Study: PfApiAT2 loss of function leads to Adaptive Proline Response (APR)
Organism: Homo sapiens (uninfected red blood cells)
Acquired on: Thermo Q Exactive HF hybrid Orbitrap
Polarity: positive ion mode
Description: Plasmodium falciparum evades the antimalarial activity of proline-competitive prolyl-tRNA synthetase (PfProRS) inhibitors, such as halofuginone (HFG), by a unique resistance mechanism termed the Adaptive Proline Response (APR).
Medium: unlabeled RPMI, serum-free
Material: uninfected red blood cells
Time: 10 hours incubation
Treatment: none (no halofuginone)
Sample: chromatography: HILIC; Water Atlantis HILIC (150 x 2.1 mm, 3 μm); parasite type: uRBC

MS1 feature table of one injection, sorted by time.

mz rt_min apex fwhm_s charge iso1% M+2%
79.948 5.61 3.5e5 3 - - -
79.835 5.61 3.0e5 2 - - -
79.612 5.62 7.2e5 3 - - -
205.068 5.62 4.7e5 12 - - -
79.724 5.62 2.6e5 3 - - -
714.505 5.62 9.5e5 3 1 50 -
83.576 5.63 4.3e5 4 - - -
704.521 5.63 2.5e5 2 1 41 -
214.100 5.63 2.3e5 5 - - -
704.557 5.63 4.6e5 3 1 40 13
108.081 5.64 8.3e5 4 - - -
118.065 5.64 7.4e5 6 - - -
124.087 5.64 1.6e6 5 - - -
690.505 5.64 6.7e5 4 1 42 -
344.227 5.64 5.0e5 7 - - -
692.520 5.65 3.6e5 3 1 39 -
101.071 5.65 3.2e5 5 - - -
688.489 5.65 2.4e5 2 1 40 -
627.533 5.66 5.1e5 4 - - -
619.184 5.66 4.5e5 9 - - -
90.281 5.66 4.3e5 4 - - -
159.969 5.67 1.7e6 1 - - -
98.512 5.67 1.4e6 1 - - -
172.956 5.67 1.1e6 1 - - -
108.081 5.67 9.3e5 1 - - -
113.964 5.67 7.1e5 1 - - -
110.020 5.67 7.1e5 1 - - -
131.930 5.67 6.4e5 1 - - -
186.209 5.67 5.3e5 8 - - -
224.011 5.67 4.1e5 1 - - -
174.953 5.67 3.3e5 2 - - -
138.995 5.67 3.1e5 1 - - -
139.963 5.67 2.9e5 1 - - -
180.990 5.67 2.5e5 2 - - -
614.180 5.68 2.1e6 11 - - -
675.223 5.68 5.1e5 12 - - -
632.170 5.68 2.7e5 10 - - -
214.100 5.68 2.7e5 3 - - -
721.229 5.68 1.5e6 11 - - -
124.087 5.69 1.9e6 2 - - -
214.079 5.69 2.6e5 6 - - -
74.096 5.69 2.2e6 11 - - -
186.213 5.70 9.7e5 2 - - -
784.510 5.70 3.3e5 5 1 58 -
304.299 5.71 1.9e6 5 1 26 3
722.232 5.71 6.5e5 12 - - -
791.559 5.71 2.7e5 5 - - -
124.087 5.72 2.4e6 4 - - -
362.341 5.72 4.0e5 3 1 22 -
369.083 5.72 3.0e5 8 - - -
788.542 5.72 2.2e6 5 1 46 -
270.315 5.73 5.9e5 12 1 20 -
786.526 5.73 3.5e5 5 1 66 -
669.178 5.73 2.7e5 3 - - -
186.204 5.73 2.5e5 4 - - -
187.218 5.73 7.3e5 3 - - -
186.235 5.73 5.3e5 6 - - -
86.095 5.73 4.1e5 4 - - -
571.428 5.73 2.9e5 3 2 75 -
348.289 5.74 1.1e6 10 1 28 -
83.576 5.74 6.3e5 5 - - -
651.144 5.74 3.6e5 4 - - -
762.525 5.74 3.3e5 5 1 43 -
713.198 5.74 3.1e5 8 - - -
214.079 5.75 2.8e5 11 - - -
74.096 5.75 2.1e6 1 - - -
676.226 5.75 2.7e5 8 - - -
300.289 5.76 8.1e5 6 1 27 -
298.346 5.76 4.3e5 5 - - -
146.081 5.76 3.1e5 13 - - -
187.218 5.76 1.0e6 4 - - -
108.081 5.76 9.5e5 9 - - -
711.200 5.76 9.4e5 6 1 47 -
697.209 5.76 6.1e5 4 1 40 35
674.133 5.76 4.9e5 8 1 40 24
222.097 5.76 3.6e5 10 - - -
284.347 5.76 3.2e5 4 - - -
256.299 5.76 2.8e5 10 - - -
245.082 5.76 2.8e5 6 - - -
185.934 5.76 2.6e5 8 - - -
118.065 5.77 8.9e5 23 - - -
374.362 5.77 3.2e5 5 - - -
86.095 5.77 5.2e5 2 - - -
126.055 5.78 7.2e5 12 - - -
350.305 5.78 6.5e5 12 - - -
621.415 5.78 5.6e5 6 - - -
87.055 5.78 3.7e5 10 - - -
186.215 5.79 1.4e6 2 - - -
286.310 5.79 7.1e5 4 - - -
684.162 5.79 4.8e5 24 - - -
615.179 5.80 2.8e6 5 - - -
244.079 5.80 2.2e6 9 - - -
263.073 5.80 4.2e5 2 - - -
107.070 5.80 2.9e5 24 - - -
74.096 5.83 2.7e6 5 - - -
289.292 5.83 1.8e6 11 - - -
340.393 5.83 1.1e6 4 1 27 -
326.377 5.83 7.8e5 4 - - -
244.263 5.83 6.9e5 10 1 17 -
330.300 5.83 5.9e5 6 1 23 -
